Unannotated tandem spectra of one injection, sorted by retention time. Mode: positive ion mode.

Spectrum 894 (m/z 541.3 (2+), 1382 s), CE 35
(187.1, 148)
(215.0, 119)
(425.3, 25)
(502.4, 28)
(523.6, 30)
(532.4, 545)
(665.4, 44)
(780.6, 53)
(849.5, 24)
(867.5, 999)
(868.6, 52)
(935.5, 30)

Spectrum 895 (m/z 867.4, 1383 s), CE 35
(258.2, 47)
(275.1, 54)
(278.1, 64)
(388.3, 74)
(391.2, 36)
(480.2, 102)
(502.3, 71)
(548.4, 74)
(558.3, 45)
(565.3, 70)
(575.4, 59)
(576.3, 151)
(593.3, 270)
(648.4, 47)
(665.5, 999)
(686.3, 52)
(703.5, 59)
(704.4, 138)
(721.4, 42)
(832.5, 33)
(849.5, 75)
(850.6, 135)

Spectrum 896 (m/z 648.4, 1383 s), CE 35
(204.2, 100)
(219.1, 54)
(227.1, 92)
(275.2, 293)
(276.1, 54)
(329.2, 145)
(332.2, 101)
(360.2, 60)
(361.2, 110)
(374.1, 222)
(387.3, 63)
(389.1, 181)
(404.3, 46)
(417.3, 168)
(422.3, 999)
(445.2, 153)
(457.3, 98)
(474.3, 210)
(502.4, 139)
(535.5, 64)
(613.5, 68)
(630.4, 159)

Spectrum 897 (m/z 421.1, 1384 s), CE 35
(178.1, 23)
(210.0, 999)
(403.2, 103)
(404.1, 317)

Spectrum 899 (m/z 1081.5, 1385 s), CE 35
(502.3, 224)
(593.4, 232)
(648.5, 115)
(658.5, 114)
(659.3, 201)
(665.5, 999)
(676.4, 303)
(677.4, 261)
(694.3, 161)
(772.4, 368)
(780.6, 173)
(789.5, 530)
(790.5, 307)
(807.5, 563)
(867.6, 455)
(900.4, 240)
(917.7, 171)
(918.6, 227)
(1037.5, 455)
(1046.6, 125)
(1063.6, 599)
(1064.6, 562)

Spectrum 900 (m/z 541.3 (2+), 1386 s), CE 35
(187.1, 151)
(215.0, 123)
(425.4, 28)
(434.2, 20)
(502.2, 33)
(523.7, 26)
(532.4, 572)
(665.5, 48)
(780.5, 54)
(849.4, 32)
(867.5, 999)
(868.6, 53)
(935.5, 34)

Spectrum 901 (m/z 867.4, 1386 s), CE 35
(258.3, 49)
(275.2, 57)
(278.1, 68)
(388.3, 64)
(391.2, 33)
(462.3, 33)
(480.2, 104)
(502.2, 66)
(548.3, 72)
(558.3, 46)
(565.4, 63)
(575.3, 45)
(576.4, 169)
(593.3, 266)
(648.5, 48)
(665.4, 999)
(686.3, 43)
(703.6, 75)
(704.5, 137)
(721.4, 37)
(849.6, 74)
(850.5, 127)

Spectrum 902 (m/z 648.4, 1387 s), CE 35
(204.2, 97)
(219.1, 54)
(227.1, 80)
(275.2, 298)
(276.3, 54)
(329.1, 131)
(332.1, 93)
(344.1, 61)
(360.2, 61)
(361.3, 98)
(374.3, 185)
(389.1, 159)
(404.2, 52)
(417.2, 171)
(422.3, 999)
(445.2, 144)
(457.2, 110)
(474.2, 173)
(502.2, 141)
(535.4, 60)
(613.4, 70)
(630.5, 119)

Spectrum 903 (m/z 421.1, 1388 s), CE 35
(210.1, 999)
(403.1, 83)
(404.1, 298)

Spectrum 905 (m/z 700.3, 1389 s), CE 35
(215.1, 60)
(232.1, 999)
(269.2, 25)
(284.2, 29)
(312.2, 58)
(329.3, 24)
(330.3, 56)
(347.3, 231)
(380.3, 88)
(398.3, 31)
(423.2, 33)
(441.3, 25)
(459.4, 31)
(476.4, 23)
(550.3, 22)
(568.4, 21)
(571.4, 31)
(622.4, 32)
(640.3, 23)
(681.5, 152)
(682.5, 275)
(683.4, 49)

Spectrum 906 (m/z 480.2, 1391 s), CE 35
(136.1, 33)
(202.0, 24)
(203.1, 47)
(261.0, 59)
(278.0, 999)
(299.2, 23)
(317.2, 50)
(348.1, 114)
(365.5, 59)
(366.2, 149)
(375.2, 24)
(393.1, 44)
(417.2, 27)
(418.1, 23)
(434.3, 25)
(435.2, 72)
(444.1, 31)
(445.1, 28)
(451.4, 37)
(452.2, 116)
(462.2, 597)
(463.2, 152)

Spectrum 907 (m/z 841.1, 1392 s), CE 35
(629.5, 240)
(630.5, 179)
(725.2, 130)
(726.1, 239)
(742.5, 149)
(743.2, 145)
(774.4, 110)
(775.7, 153)
(776.8, 194)
(777.7, 163)
(786.7, 137)
(791.2, 999)
(791.9, 783)
(795.0, 384)
(796.3, 143)
(808.8, 159)
(818.5, 158)
(819.8, 108)
(821.2, 279)
(822.3, 586)
(823.2, 999)
(824.1, 271)

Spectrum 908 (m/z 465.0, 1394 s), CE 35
(445.1, 999)
(446.5, 36)
(447.1, 196)
(448.1, 55)

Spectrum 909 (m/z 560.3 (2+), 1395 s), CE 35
(349.0, 63)
(351.1, 25)
(409.5, 31)
(435.8, 20)
(444.5, 27)
(465.5, 49)
(473.7, 29)
(474.5, 98)
(487.5, 147)
(496.4, 527)
(521.1, 22)
(529.6, 347)
(538.5, 380)
(541.5, 51)
(542.6, 198)
(543.5, 25)
(550.5, 40)
(551.5, 999)
(703.4, 22)
(991.5, 33)
(992.7, 22)

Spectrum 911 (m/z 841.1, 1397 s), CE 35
(628.9, 242)
(629.9, 512)
(630.8, 152)
(712.2, 130)
(726.0, 131)
(740.1, 135)
(742.5, 330)
(753.0, 140)
(774.5, 124)
(776.7, 230)
(791.2, 774)
(791.9, 171)
(792.7, 153)
(794.5, 157)
(795.5, 234)
(804.9, 172)
(810.8, 161)
(814.4, 145)
(821.3, 148)
(822.5, 846)
(823.3, 999)
(824.6, 257)

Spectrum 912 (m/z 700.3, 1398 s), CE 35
(215.2, 69)
(232.1, 999)
(269.3, 39)
(284.1, 28)
(312.2, 69)
(329.1, 20)
(330.2, 46)
(347.3, 204)
(380.3, 77)
(459.2, 24)
(550.3, 25)
(568.4, 24)
(571.5, 41)
(622.4, 24)
(640.4, 21)
(681.4, 140)
(682.4, 284)
(683.3, 37)

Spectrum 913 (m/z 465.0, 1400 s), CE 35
(445.1, 999)
(447.0, 213)
(448.1, 61)

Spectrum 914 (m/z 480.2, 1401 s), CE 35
(136.0, 31)
(202.1, 21)
(203.1, 33)
(261.1, 60)
(278.1, 999)
(317.1, 65)
(348.1, 129)
(365.4, 23)
(366.1, 181)
(375.2, 41)
(393.3, 29)
(417.2, 29)
(418.1, 27)
(434.1, 27)
(435.1, 83)
(444.2, 33)
(445.2, 27)
(451.3, 61)
(452.3, 120)
(462.1, 681)
(463.1, 187)
(471.6, 25)

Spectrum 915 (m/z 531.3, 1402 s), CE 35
(200.2, 78)
(201.1, 80)
(218.2, 255)
(272.2, 234)
(295.7, 87)
(296.3, 243)
(314.1, 148)
(331.3, 269)
(340.2, 76)
(357.2, 267)
(367.2, 139)
(385.2, 284)
(418.3, 163)
(485.3, 175)
(495.4, 134)
(511.0, 161)
(512.6, 190)
(513.4, 999)
(514.4, 132)
(521.3, 78)
(522.3, 177)
(523.0, 84)

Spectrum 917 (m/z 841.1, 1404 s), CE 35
(572.0, 144)
(573.3, 133)
(628.2, 147)
(629.7, 207)
(631.3, 147)
(725.1, 141)
(733.3, 168)
(742.1, 264)
(751.5, 252)
(776.6, 328)
(790.4, 134)
(791.5, 647)
(792.5, 159)
(796.4, 139)
(804.3, 138)
(811.9, 134)
(818.9, 144)
(820.5, 290)
(821.3, 229)
(822.3, 480)
(823.2, 999)
(824.1, 307)

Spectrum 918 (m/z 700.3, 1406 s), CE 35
(215.1, 65)
(232.1, 999)
(269.2, 39)
(284.1, 30)
(312.2, 52)
(330.2, 62)
(347.2, 219)
(380.3, 78)
(405.3, 20)
(423.4, 26)
(441.2, 28)
(459.2, 25)
(476.4, 23)
(568.2, 35)
(571.3, 23)
(622.3, 30)
(664.5, 22)
(681.4, 139)
(682.4, 290)
(683.3, 41)

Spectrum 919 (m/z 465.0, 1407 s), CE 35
(445.1, 999)
(447.0, 204)
(448.0, 53)

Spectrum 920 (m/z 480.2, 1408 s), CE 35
(136.1, 25)
(202.2, 24)
(203.1, 50)
(261.1, 40)
(278.1, 999)
(296.1, 34)
(317.2, 59)
(320.3, 24)
(348.2, 130)
(366.2, 187)
(375.3, 51)
(393.2, 49)
(417.2, 24)
(434.0, 37)
(435.2, 102)
(444.1, 42)
(451.4, 74)
(452.2, 98)
(461.6, 112)
(462.2, 574)
(463.2, 171)
(471.6, 34)

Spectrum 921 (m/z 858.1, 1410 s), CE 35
(437.4, 156)
(475.1, 128)
(646.6, 222)
(647.4, 218)
(648.4, 156)
(743.8, 186)
(760.2, 435)
(793.5, 130)
(794.6, 192)
(808.4, 261)
(809.2, 601)
(812.5, 202)
(813.3, 173)
(821.6, 143)
(826.1, 212)
(835.6, 420)
(836.4, 317)
(837.6, 378)
(838.4, 160)
(839.4, 719)
(840.5, 999)
(843.5, 127)

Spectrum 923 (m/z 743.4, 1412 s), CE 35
(254.3, 52)
(255.2, 208)
(272.3, 154)
(320.1, 184)
(337.0, 125)
(341.2, 41)
(355.2, 51)
(368.3, 41)
(385.3, 49)
(408.3, 36)
(436.1, 167)
(454.3, 111)
(472.3, 72)
(571.5, 50)
(664.6, 47)
(681.5, 66)
(699.5, 476)
(707.5, 50)
(708.5, 49)
(713.5, 93)
(725.5, 999)
(726.5, 128)

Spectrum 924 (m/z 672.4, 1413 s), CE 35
(212.1, 48)
(255.1, 375)
(270.1, 72)
(272.1, 129)
(368.3, 47)
(383.1, 49)
(385.4, 51)
(454.3, 39)
(472.4, 59)
(542.6, 32)
(543.5, 111)
(571.4, 31)
(593.5, 62)
(610.5, 50)
(611.5, 39)
(619.4, 52)
(628.4, 999)
(637.4, 80)
(642.6, 70)
(653.9, 102)
(654.6, 290)
(655.5, 151)

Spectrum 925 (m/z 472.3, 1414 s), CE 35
(140.0, 80)
(157.1, 22)
(158.1, 94)
(175.0, 206)
(212.1, 153)
(230.2, 26)
(254.4, 158)
(255.2, 999)
(272.2, 432)
(280.2, 63)
(385.3, 29)
(393.3, 39)
(436.3, 42)
(437.4, 34)
(442.4, 205)
(454.3, 193)
(455.3, 93)

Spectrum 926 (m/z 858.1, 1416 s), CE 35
(437.1, 349)
(647.5, 227)
(744.2, 159)
(759.8, 217)
(793.4, 133)
(808.8, 490)
(809.5, 207)
(812.4, 173)
(821.9, 198)
(823.5, 155)
(826.0, 191)
(826.8, 162)
(829.5, 167)
(830.7, 154)
(835.0, 135)
(835.9, 333)
(837.3, 207)
(838.3, 358)
(839.3, 999)
(840.4, 716)
(841.6, 286)
(848.0, 187)

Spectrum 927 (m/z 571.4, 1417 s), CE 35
(175.1, 66)
(212.2, 164)
(255.1, 858)
(271.4, 26)
(272.3, 269)
(282.2, 26)
(351.3, 50)
(354.3, 108)
(368.3, 193)
(385.4, 91)
(437.4, 21)
(454.4, 73)
(472.4, 56)
(525.5, 22)
(535.5, 73)
(536.5, 51)
(537.5, 33)
(541.4, 182)
(549.3, 32)
(553.4, 999)
(554.5, 292)
(561.6, 28)

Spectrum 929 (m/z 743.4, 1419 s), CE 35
(254.3, 54)
(255.2, 244)
(272.2, 150)
(320.1, 188)
(337.1, 148)
(341.2, 46)
(355.3, 49)
(368.3, 46)
(385.3, 65)
(408.2, 37)
(436.2, 194)
(454.3, 121)
(472.3, 81)
(571.5, 53)
(664.5, 63)
(681.6, 54)
(699.5, 529)
(707.6, 46)
(708.6, 44)
(713.5, 91)
(725.6, 999)
(726.5, 123)

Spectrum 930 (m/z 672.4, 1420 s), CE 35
(212.2, 51)
(255.1, 404)
(270.1, 77)
(272.2, 125)
(288.2, 34)
(368.4, 42)
(383.3, 30)
(385.4, 55)
(454.4, 33)
(455.4, 31)
(472.3, 65)
(571.4, 28)
(593.5, 71)
(610.5, 48)
(611.5, 31)
(619.4, 35)
(628.5, 999)
(637.5, 68)
(638.5, 27)
(642.5, 67)
(654.5, 323)
(655.5, 155)

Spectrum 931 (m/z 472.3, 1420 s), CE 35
(140.1, 68)
(158.1, 90)
(175.1, 184)
(212.1, 124)
(230.3, 26)
(255.1, 999)
(272.2, 378)
(280.1, 66)
(324.2, 23)
(385.4, 26)
(393.2, 31)
(436.3, 37)
(437.3, 32)
(442.4, 174)
(454.4, 160)
(455.3, 73)

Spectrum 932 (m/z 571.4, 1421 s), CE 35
(175.2, 74)
(212.1, 168)
(255.1, 930)
(272.2, 295)
(282.3, 24)
(296.1, 30)
(325.3, 32)
(350.3, 25)
(351.4, 48)
(354.2, 122)
(368.2, 211)
(385.4, 88)
(454.3, 93)
(472.4, 56)
(535.4, 78)
(536.4, 53)
(537.4, 39)
(541.4, 201)
(549.5, 23)
(552.8, 69)
(553.4, 999)
(554.4, 298)

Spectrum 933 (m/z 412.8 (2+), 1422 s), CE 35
(272.2, 38)
(306.2, 58)
(325.2, 56)
(327.7, 999)
(353.2, 67)
(363.3, 189)
(391.3, 247)
(395.0, 27)
(397.2, 68)
(403.8, 45)
(472.3, 226)
(571.5, 21)
(611.4, 23)

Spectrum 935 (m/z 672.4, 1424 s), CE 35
(212.1, 42)
(255.1, 393)
(270.3, 63)
(272.2, 134)
(288.2, 31)
(368.2, 40)
(383.2, 39)
(385.3, 49)
(454.4, 31)
(472.3, 58)
(571.5, 27)
(593.5, 54)
(610.5, 42)
(611.5, 33)
(619.5, 33)
(628.5, 999)
(636.4, 25)
(637.5, 77)
(638.6, 25)
(642.5, 74)
(654.5, 313)
(655.6, 147)

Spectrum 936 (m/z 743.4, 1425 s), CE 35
(254.0, 44)
(255.1, 247)
(272.2, 146)
(320.2, 196)
(337.0, 150)
(341.2, 43)
(355.3, 36)
(368.2, 43)
(385.4, 51)
(409.2, 31)
(436.1, 170)
(454.2, 124)
(472.4, 75)
(571.5, 61)
(664.5, 52)
(681.6, 52)
(699.5, 504)
(707.6, 59)
(708.6, 50)
(713.5, 94)
(725.6, 999)
(726.6, 144)

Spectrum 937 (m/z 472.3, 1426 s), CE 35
(140.1, 70)
(157.2, 25)
(158.2, 81)
(175.2, 167)
(212.1, 125)
(230.2, 24)
(255.1, 999)
(272.2, 370)
(280.2, 62)
(324.2, 20)
(385.4, 25)
(393.3, 28)
(430.4, 22)
(436.3, 31)
(437.3, 30)
(442.4, 168)
(454.4, 149)
(455.4, 71)

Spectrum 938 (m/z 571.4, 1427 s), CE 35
(175.1, 67)
(212.1, 150)
(254.5, 100)
(255.2, 810)
(271.4, 36)
(272.2, 263)
(282.1, 33)
(296.2, 24)
(325.3, 29)
(351.3, 49)
(354.3, 110)
(368.2, 188)
(385.4, 106)
(454.3, 80)
(472.5, 61)
(535.5, 63)
(536.4, 44)
(537.4, 33)
(541.4, 216)
(549.5, 30)
(553.4, 999)
(554.5, 288)

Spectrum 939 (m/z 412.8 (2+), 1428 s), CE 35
(272.3, 35)
(306.2, 66)
(325.3, 61)
(327.7, 999)
(353.2, 71)
(363.3, 179)
(385.3, 21)
(391.3, 233)
(395.1, 26)
(397.3, 43)
(403.7, 58)
(472.4, 236)
(611.5, 22)

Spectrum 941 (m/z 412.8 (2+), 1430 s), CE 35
(272.3, 31)
(306.2, 58)
(325.2, 55)
(327.7, 999)
(353.2, 57)
(363.3, 177)
(391.3, 223)
(394.2, 24)
(395.1, 22)
(397.4, 39)
(403.8, 44)
(472.4, 200)
(611.5, 22)

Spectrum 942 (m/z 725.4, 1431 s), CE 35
(254.1, 105)
(255.2, 407)
(272.2, 231)
(320.3, 131)
(323.3, 105)
(337.2, 100)
(385.3, 105)
(408.3, 119)
(420.3, 97)
(426.4, 171)
(436.2, 185)
(454.3, 629)
(513.3, 93)
(597.5, 213)
(663.8, 135)
(664.5, 892)
(681.6, 216)
(690.5, 118)
(695.5, 135)
(706.7, 130)
(707.5, 999)
(708.5, 542)

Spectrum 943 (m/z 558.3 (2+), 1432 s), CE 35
(217.0, 84)
(235.1, 56)
(263.1, 297)
(289.2, 75)
(334.1, 223)
(385.1, 82)
(391.8, 738)
(413.1, 63)
(427.2, 394)
(431.2, 46)
(540.4, 126)
(549.4, 445)
(685.5, 470)
(782.5, 999)
(783.6, 38)
(809.4, 45)
(827.6, 44)
(853.5, 539)
(880.4, 34)
(951.5, 41)
(968.6, 34)
(969.5, 29)

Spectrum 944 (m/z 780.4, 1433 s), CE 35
(298.2, 50)
(324.2, 246)
(367.3, 50)
(388.3, 47)
(395.3, 359)
(412.4, 47)
(459.3, 124)
(466.3, 392)
(494.4, 702)
(537.4, 263)
(539.3, 40)
(547.4, 66)
(565.4, 671)
(570.4, 38)
(588.5, 100)
(608.4, 233)
(618.4, 76)
(636.4, 847)
(654.4, 995)
(685.5, 155)
(717.6, 105)
(764.4, 999)

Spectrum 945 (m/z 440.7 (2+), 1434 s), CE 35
(210.1, 57)
(227.1, 75)
(253.0, 51)
(298.2, 213)
(308.2, 51)
(324.2, 215)
(351.2, 68)
(352.2, 95)
(369.2, 289)
(383.0, 56)
(388.8, 55)
(395.3, 114)
(397.2, 624)
(401.9, 56)
(409.9, 94)
(410.9, 440)
(412.2, 55)
(418.8, 207)
(422.5, 377)
(423.3, 999)
(425.8, 79)
(431.8, 668)

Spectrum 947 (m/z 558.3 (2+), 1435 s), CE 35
(217.1, 75)
(235.1, 65)
(263.1, 322)
(289.2, 76)
(334.1, 235)
(385.1, 80)
(388.3, 29)
(391.8, 673)
(413.1, 57)
(427.3, 360)
(431.2, 41)
(540.5, 137)
(549.4, 421)
(685.5, 451)
(782.6, 999)
(783.5, 38)
(809.4, 46)
(827.4, 49)
(853.5, 513)
(951.6, 36)
(968.6, 32)
(969.6, 27)

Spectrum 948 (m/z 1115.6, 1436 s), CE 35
(395.3, 35)
(459.3, 40)
(466.3, 41)
(494.2, 71)
(565.4, 98)
(636.5, 103)
(641.5, 39)
(685.5, 44)
(707.4, 100)
(710.4, 60)
(764.5, 42)
(781.4, 34)
(782.5, 254)
(783.6, 30)
(809.4, 31)
(827.4, 70)
(835.5, 34)
(853.5, 999)
(880.5, 37)
(898.4, 58)
(969.5, 69)
(1097.6, 50)

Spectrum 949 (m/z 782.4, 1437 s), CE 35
(298.1, 52)
(324.2, 250)
(367.2, 52)
(388.3, 39)
(395.3, 334)
(397.3, 33)
(412.3, 51)
(459.3, 112)
(466.4, 378)
(494.3, 693)
(537.5, 267)
(539.4, 36)
(547.4, 59)
(565.4, 625)
(588.5, 96)
(608.4, 222)
(618.4, 59)
(636.3, 829)
(654.4, 967)
(685.5, 157)
(717.5, 50)
(764.5, 999)

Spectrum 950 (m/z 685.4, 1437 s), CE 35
(227.1, 200)
(289.3, 282)
(298.2, 664)
(313.1, 88)
(351.2, 148)
(369.2, 371)
(379.1, 151)
(388.3, 150)
(397.3, 401)
(422.3, 86)
(423.3, 117)
(440.3, 677)
(450.2, 197)
(459.3, 782)
(468.4, 477)
(494.3, 125)
(511.4, 317)
(521.4, 197)
(539.4, 999)
(557.4, 202)
(649.5, 214)
(667.4, 376)

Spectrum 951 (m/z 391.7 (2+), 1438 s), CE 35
(129.1, 77)
(130.1, 51)
(147.0, 76)
(195.2, 36)
(218.3, 30)
(289.3, 36)
(324.2, 65)
(343.3, 999)
(382.7, 34)
(459.3, 58)
(494.4, 77)
(539.4, 30)
(565.3, 106)
(566.4, 30)
(588.5, 130)
(608.4, 47)
(636.4, 285)
(637.4, 84)
(654.4, 102)
(655.5, 27)
(685.5, 745)
(686.5, 195)

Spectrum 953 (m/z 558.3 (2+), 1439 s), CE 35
(217.1, 83)
(235.1, 62)
(263.1, 327)
(289.2, 87)
(334.1, 223)
(385.2, 80)
(391.8, 736)
(413.2, 66)
(427.3, 399)
(431.2, 40)
(540.5, 133)
(549.4, 463)
(550.0, 34)
(685.4, 455)
(782.5, 999)
(783.5, 55)
(809.4, 61)
(827.4, 51)
(853.6, 552)
(951.5, 33)
(968.6, 47)
(969.5, 31)

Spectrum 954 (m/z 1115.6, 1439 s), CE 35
(395.2, 37)
(459.4, 40)
(466.2, 47)
(494.3, 73)
(565.4, 104)
(636.4, 107)
(641.4, 44)
(685.5, 44)
(707.4, 107)
(710.4, 57)
(764.5, 42)
(782.6, 270)
(809.5, 33)
(827.6, 66)
(835.5, 37)
(852.6, 55)
(853.6, 999)
(880.5, 36)
(898.5, 62)
(951.6, 33)
(969.5, 76)
(1097.6, 53)

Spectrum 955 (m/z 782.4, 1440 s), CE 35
(298.3, 43)
(324.2, 227)
(367.3, 50)
(388.3, 38)
(395.2, 343)
(412.3, 36)
(459.3, 115)
(466.3, 403)
(476.4, 40)
(494.4, 720)
(537.4, 249)
(539.3, 41)
(547.4, 69)
(565.4, 635)
(588.4, 103)
(608.5, 220)
(618.4, 65)
(636.4, 795)
(654.4, 965)
(685.5, 153)
(717.5, 44)
(764.5, 999)

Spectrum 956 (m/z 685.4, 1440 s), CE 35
(227.2, 203)
(289.3, 312)
(298.1, 691)
(313.1, 73)
(351.2, 155)
(369.2, 375)
(379.2, 139)
(388.3, 166)
(397.2, 409)
(422.2, 91)
(423.3, 117)
(440.3, 702)
(450.4, 181)
(459.3, 793)
(468.3, 521)
(494.3, 145)
(511.4, 327)
(521.3, 225)
(539.4, 999)
(557.3, 232)
(649.5, 213)
(667.5, 427)

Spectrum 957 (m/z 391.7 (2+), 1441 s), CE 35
(129.1, 82)
(130.1, 49)
(147.1, 74)
(195.0, 29)
(218.2, 32)
(289.2, 33)
(324.1, 66)
(343.4, 999)
(382.9, 40)
(459.3, 62)
(494.3, 80)
(537.3, 29)
(565.3, 124)
(566.5, 31)
(588.5, 148)
(589.5, 33)
(608.4, 45)
(636.3, 281)
(637.4, 85)
(654.5, 105)
(685.5, 700)
(686.5, 194)

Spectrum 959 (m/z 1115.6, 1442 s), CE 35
(395.3, 50)
(459.3, 42)
(466.2, 45)
(494.3, 72)
(565.4, 92)
(636.4, 111)
(641.5, 34)
(685.5, 44)
(707.4, 94)
(710.4, 74)
(764.5, 39)
(781.4, 40)
(782.6, 294)
(809.3, 37)
(827.5, 72)
(835.5, 36)
(852.4, 40)
(853.6, 999)
(880.5, 37)
(898.5, 68)
(969.5, 87)
(1097.6, 59)

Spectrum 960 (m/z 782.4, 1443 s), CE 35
(298.1, 54)
(324.2, 266)
(367.3, 46)
(388.3, 40)
(395.3, 319)
(412.4, 42)
(459.3, 131)
(466.3, 407)
(476.3, 37)
(494.4, 695)
(537.4, 253)
(539.4, 35)
(547.4, 64)
(565.4, 652)
(570.3, 37)
(588.6, 98)
(608.4, 216)
(618.4, 69)
(636.4, 839)
(654.4, 987)
(685.5, 161)
(764.5, 999)

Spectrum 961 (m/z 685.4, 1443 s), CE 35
(227.1, 204)
(289.2, 300)
(298.1, 649)
(313.2, 74)
(351.2, 164)
(369.2, 401)
(379.2, 138)
(388.3, 168)
(397.2, 400)
(422.2, 90)
(423.3, 133)
(440.2, 668)
(450.2, 196)
(459.4, 809)
(468.2, 524)
(494.2, 167)
(511.3, 308)
(521.3, 227)
(539.3, 999)
(557.3, 216)
(649.5, 207)
(667.4, 409)

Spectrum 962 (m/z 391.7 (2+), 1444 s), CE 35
(129.1, 81)
(130.1, 49)
(147.1, 77)
(195.1, 33)
(218.1, 28)
(289.1, 37)
(324.3, 56)
(343.4, 999)
(383.0, 32)
(459.4, 61)
(494.3, 84)
(537.4, 27)
(565.4, 111)
(566.4, 26)
(588.4, 124)
(589.4, 33)
(608.5, 39)
(636.4, 270)
(637.5, 72)
(654.5, 95)
(685.4, 653)
(686.6, 199)

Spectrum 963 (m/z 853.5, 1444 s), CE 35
(324.2, 195)
(388.3, 51)
(395.2, 197)
(412.3, 44)
(459.3, 101)
(466.3, 165)
(494.3, 234)
(537.5, 185)
(539.4, 46)
(547.5, 50)
(565.5, 564)
(588.5, 40)
(608.4, 193)
(618.4, 59)
(636.4, 683)
(679.5, 184)
(685.5, 283)
(689.4, 68)
(707.5, 999)
(725.5, 73)
(782.5, 119)
(835.5, 271)

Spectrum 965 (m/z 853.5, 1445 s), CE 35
(324.1, 199)
(388.3, 57)
(395.2, 197)
(412.2, 43)
(459.4, 108)
(466.2, 185)
(494.3, 232)
(537.4, 196)
(547.4, 50)
(565.3, 585)
(588.4, 45)
(608.4, 186)
(618.3, 67)
(636.4, 696)
(679.5, 174)
(685.5, 261)
(689.4, 64)
(707.4, 999)
(725.6, 60)
(782.5, 121)
(835.0, 62)
(835.6, 244)

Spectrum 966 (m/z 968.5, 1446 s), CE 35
(395.3, 59)
(459.3, 69)
(466.3, 59)
(494.3, 145)
(563.3, 115)
(565.3, 210)
(634.3, 156)
(636.3, 198)
(654.5, 86)
(662.3, 68)
(680.6, 94)
(685.5, 67)
(705.4, 123)
(707.5, 88)
(733.3, 96)
(751.6, 142)
(764.6, 123)
(782.6, 862)
(822.5, 182)
(853.6, 999)
(950.6, 111)
(951.7, 181)

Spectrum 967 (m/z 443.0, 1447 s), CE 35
(156.1, 55)
(178.0, 24)
(200.0, 361)
(232.0, 89)
(234.0, 32)
(265.0, 301)
(266.0, 999)
(307.9, 21)
(323.1, 160)
(334.2, 22)
(336.1, 127)
(353.1, 23)
(384.1, 32)
(414.3, 20)
(424.1, 41)
(425.2, 123)
(426.1, 371)

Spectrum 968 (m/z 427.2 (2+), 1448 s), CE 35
(141.1, 43)
(169.0, 104)
(343.2, 183)
(391.8, 282)
(685.5, 999)
(686.6, 27)

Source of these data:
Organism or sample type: Homo sapiens
Mass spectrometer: Thermo LTQ XL
Treatment: exercise on treadmill
Material: sweat
Fraction: gel slice P
Method: gel loaded with 2ug_Protein
Run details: chromatography: Reversed phase; Easy-Spray PepMap 50µm x 150µm, 100Å, 2µm
Study: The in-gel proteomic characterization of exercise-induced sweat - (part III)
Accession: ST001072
